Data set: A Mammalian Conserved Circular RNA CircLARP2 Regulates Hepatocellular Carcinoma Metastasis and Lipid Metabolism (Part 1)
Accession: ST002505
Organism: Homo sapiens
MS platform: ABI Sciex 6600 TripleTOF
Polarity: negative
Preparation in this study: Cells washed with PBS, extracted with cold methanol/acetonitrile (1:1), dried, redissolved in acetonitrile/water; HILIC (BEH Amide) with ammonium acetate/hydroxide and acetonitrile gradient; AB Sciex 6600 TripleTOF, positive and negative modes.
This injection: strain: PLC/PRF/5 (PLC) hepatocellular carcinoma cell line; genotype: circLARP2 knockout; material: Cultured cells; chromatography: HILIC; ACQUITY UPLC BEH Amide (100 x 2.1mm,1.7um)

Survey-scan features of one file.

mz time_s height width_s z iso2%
706.5048 501 4.1e5 6 1 -
1035.4821 501 1.4e5 11 - -
1555.0798 501 1.4e5 8 - -
670.5288 502 7.8e5 6 1 -
828.4815 502 6.1e5 6 1 -
764.5286 502 4.1e5 6 - -
789.5399 502 3.0e5 7 - -
676.4948 502 2.8e5 7 - -
1490.0327 502 1.6e5 7 1 -
827.5575 502 1.6e5 9 - -
818.5567 502 1.4e5 28 - -
1165.7255 502 1.3e5 5 - -
638.4783 502 1.3e5 5 - -
1287.7455 503 3.1e5 7 1 -
806.5366 503 2.3e5 7 1 -
1086.6834 503 2.2e5 5 - -
896.4697 503 1.5e5 8 - -
977.5403 503 1.5e5 5 - -
1241.7428 503 1.4e5 6 - -
774.9372 503 1.2e5 15 - -
850.4884 503 1.0e5 6 - -
645.4525 504 2.4e5 26 - -
800.4744 504 1.7e5 23 - -
888.5109 504 1.6e5 13 1 -
890.4488 504 1.2e5 7 - -
839.5082 504 1.2e5 6 - -
719.4896 505 9.1e5 8 1 -
821.5347 505 4.5e5 19 - -
904.4896 505 3.8e5 18 1 -
972.4777 505 3.0e5 7 1 -
804.4822 505 1.2e5 8 - -
316.9486 505 1.1e5 7 - -
910.5072 506 8.6e5 8 1 19
764.5001 506 3.5e5 7 1 42
978.4941 506 2.9e5 8 1 -
830.4964 506 2.0e5 13 1 -
826.4900 506 1.5e5 19 - -
918.5516 506 1.4e5 7 - -
848.4704 506 1.2e5 20 - -
378.9194 506 1.0e5 12 - -
874.5638 507 9.2e5 19 - -
928.5295 507 3.2e5 8 1 -
752.5481 507 1.6e5 11 - -
728.4516 507 1.5e5 6 - -
823.4583 507 1.1e5 5 - -
664.4220 508 7.4e5 8 1 11
694.4324 508 5.3e5 8 1 -
692.4531 508 3.7e5 9 1 -
920.5515 508 3.5e5 7 1 -
634.4114 508 2.4e5 6 - -
716.5190 508 1.9e5 13 - -
995.5108 508 1.5e5 6 - -
813.4461 508 1.4e5 5 - -
662.4415 508 1.1e5 6 - -
898.4860 508 1.0e5 6 - -
895.5369 509 4.9e5 7 1 -
1531.0755 509 3.0e5 8 1 43
1548.0857 509 1.9e5 4 1 -
913.5104 509 1.7e5 6 - -
1600.0669 509 1.3e5 6 - -
999.4889 509 1.3e5 10 - -
780.5433 509 1.1e5 4 - -
1463.0869 510 5.3e5 6 1 41
786.5326 510 3.7e5 13 - -
931.5002 510 3.7e5 8 - -
722.4645 510 2.5e5 9 1 -
733.9161 510 2.5e5 5 - -
878.4780 510 1.6e5 8 1 -
869.5301 511 1.2e6 10 1 -
1422.1097 511 9.2e5 5 1 49
710.4793 511 7.5e5 6 1 -
1490.1010 511 6.0e5 7 1 36
863.5113 511 5.5e5 8 1 -
723.5264 511 4.3e5 7 1 38
1558.0873 511 2.9e5 6 1 -
867.5429 511 2.3e5 7 - -
674.4805 511 1.9e5 7 1 -
796.5176 511 1.8e5 11 - -
856.5124 511 1.7e5 14 - -
671.4680 511 1.5e5 19 - -
904.5351 511 1.5e5 12 - -
1447.0528 511 1.3e5 6 - -
1437.0677 511 1.1e5 7 - -
1573.0907 511 1.1e5 7 1 -
790.5050 512 6.9e5 8 1 -
797.5369 512 4.9e5 23 - -
706.5057 512 4.7e5 7 1 -
1489.1043 512 4.1e5 5 - -
937.5171 512 3.0e5 12 1 -
690.4376 512 2.2e5 9 1 -
778.5627 512 2.0e5 11 1 -
1557.0882 512 1.7e5 7 - -
1599.0636 512 1.4e5 6 - -
885.5019 512 1.0e5 7 - -
878.5798 513 1.0e6 10 1 16
765.5785 513 7.6e5 7 1 16
696.5442 513 5.5e5 7 1 -
900.5800 513 2.4e5 13 1 -
1426.0724 513 1.6e5 5 - -
932.5036 513 1.6e5 10 - -
946.5675 513 1.4e5 5 - -
1494.0636 513 1.4e5 4 - -
868.5355 515 9.6e5 25 - -
1125.6941 515 4.0e5 7 1 -
872.4928 515 1.9e5 7 1 -
823.5360 515 1.5e5 14 - -
833.5586 515 1.4e5 20 - -
705.5579 515 1.3e5 6 - -
813.4921 515 1.3e5 16 - -
720.4487 515 1.2e5 11 - -
1530.0734 515 1.0e5 10 - -
892.6036 516 1.1e6 7 1 20
804.5061 516 8.7e5 6 1 -
846.5971 516 4.7e5 6 1 -
808.5541 516 3.8e5 8 1 -
1079.6890 516 2.8e5 7 1 -
866.4744 516 1.5e5 5 - -
902.5137 516 1.4e5 5 - -
726.4869 516 1.3e5 5 - -
749.4827 516 1.0e5 7 - -
952.5311 517 3.5e5 9 - -
854.4982 517 3.4e5 8 1 -
721.5062 517 2.8e5 6 - -
492.3681 517 1.1e5 6 - -
1355.7082 517 1.0e5 4 1 -
424.3810 518 1.2e6 7 1 -
754.4669 518 5.2e5 11 1 17
1261.7226 518 2.2e5 7 1 69
822.4545 518 1.8e5 31 - -
954.5060 518 1.8e5 9 1 -
1516.0560 518 1.6e5 6 1 -
1407.7252 518 1.6e5 7 1 -
930.5504 518 1.5e5 6 - -
792.5990 518 1.3e5 5 - -
1466.0346 518 1.3e5 8 - -
1339.7392 519 9.3e5 8 1 33
960.5234 519 3.5e5 8 1 -
814.5187 519 2.0e5 7 - -
1019.5117 519 1.5e5 8 1 -
1028.5106 519 1.4e5 5 - -
791.5945 519 1.4e5 10 - -
1581.0952 519 1.4e5 14 - -
1554.0791 519 1.3e5 7 1 -
1293.7325 519 1.3e5 9 1 -
820.5168 520 9.3e5 9 - -
924.6303 520 4.9e5 6 1 24
854.5975 520 4.6e5 7 1 -
1038.6621 520 3.6e5 6 1 -
878.6252 520 1.9e5 5 1 -
1022.4938 520 1.5e5 4 - -
816.4375 520 1.4e5 24 - -
1013.4958 520 1.1e5 9 - -
821.5205 521 1.2e6 8 1 -
1084.6670 521 1.0e6 7 1 26
927.5260 521 8.1e5 9 1 16
995.5122 521 2.7e5 6 1 -
872.4717 521 1.4e5 4 - -
1152.6552 521 1.4e5 6 - -
700.5433 521 1.3e5 6 - -
316.9490 521 1.2e5 9 - -
778.5068 521 1.1e5 5 - -
747.5681 522 7.6e5 12 - -
804.4804 522 4.9e5 6 1 -
780.5783 522 2.5e5 8 - -
746.5482 522 2.0e5 7 - -
782.5373 522 1.8e5 10 - -
1639.0867 522 1.2e5 8 1 -
866.4543 522 1.0e5 4 - -
732.5215 523 4.9e5 17 - -
986.5392 523 2.0e5 13 1 -
699.5471 523 1.5e5 11 - -
759.5683 524 1.0e6 8 1 13
918.5510 524 6.2e5 10 1 71
648.4998 524 3.3e5 8 1 -
598.5077 524 3.1e5 6 1 -
960.4763 524 1.9e5 8 - -
835.5730 524 1.6e5 16 - -
1492.0615 524 1.6e5 14 1 46
470.3701 524 1.4e5 4 - -
880.6116 524 1.3e5 6 - -
1580.0937 524 1.3e5 15 - -
796.5534 524 1.2e5 6 - -
1542.0739 524 1.2e5 6 1 -
1004.5105 524 1.1e5 21 - -
694.4327 525 1.1e6 7 1 -
792.5188 525 4.9e5 11 1 -
898.5067 525 4.1e5 10 1 -
806.5583 525 2.6e5 11 1 -
846.5330 525 2.5e5 9 - -
936.5234 525 2.4e5 23 - -
1568.0932 525 1.6e5 6 1 -
783.5405 525 1.1e5 9 - -
552.5019 525 1.0e5 6 - -
718.4848 526 1.2e6 8 1 24
634.4110 526 4.7e5 7 1 -
721.5067 526 4.1e5 7 - -
752.5012 526 2.8e5 7 1 36
540.4650 526 2.7e5 6 - -
1480.0627 526 2.6e5 6 1 -
892.4896 526 2.5e5 9 - -
